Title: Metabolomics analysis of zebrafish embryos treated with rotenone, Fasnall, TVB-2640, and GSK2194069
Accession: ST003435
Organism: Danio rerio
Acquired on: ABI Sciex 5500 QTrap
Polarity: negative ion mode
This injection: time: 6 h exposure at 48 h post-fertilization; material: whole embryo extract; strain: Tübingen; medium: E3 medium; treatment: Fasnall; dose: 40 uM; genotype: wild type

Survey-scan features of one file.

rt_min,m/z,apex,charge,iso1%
0.81,227.202,1.1e3,-,-
1.24,78.960,1.8e2,-,-
1.32,255.230,2.5e5,-,-
1.32,253.217,2.9e4,-,-
1.34,269.249,8.5e4,-,-
1.45,143.108,1.7e5,-,-
1.45,227.202,8.8e4,-,-
1.95,78.960,1.8e2,-,-
2.46,143.108,8.7e3,-,-
2.81,73.030,1.5e5,-,-
2.81,88.052,2.8e4,-,-
2.81,78.960,1.8e2,-,-
2.88,87.009,1.1e6,-,-
2.88,71.014,1.3e4,-,-
3.19,62.033,1.4e6,-,-
3.56,44.998,9.8e5,-,-
3.72,59.015,3.7e4,-,-
3.76,147.045,1.1e6,-,-
4.03,59.014,3.0e5,-,-
4.42,78.960,2.2e3,-,-
4.52,78.960,1.7e3,-,-
4.76,120.012,9.7e3,-,-
4.88,408.011,1.8e2,-,-
5.37,78.960,2.0e3,-,-
5.39,408.011,1.2e3,-,-
5.45,78.960,2.2e3,-,-
5.62,120.012,1.9e4,-,-
5.71,78.960,4.1e2,-,-
5.80,87.009,1.8e3,-,-
5.86,78.960,4.7e2,-,-
5.92,78.960,9.4e2,-,-
5.95,272.900,2.0e4,-,-
5.95,120.012,1.4e4,-,-
6.05,78.960,1.1e3,-,-
6.16,99.009,9.1e2,-,-
6.19,102.056,1.3e6,-,-
6.19,128.035,2.5e5,-,-
6.19,78.960,6.6e2,-,-
6.23,408.011,4.8e2,-,-
6.32,78.960,4.2e2,-,-
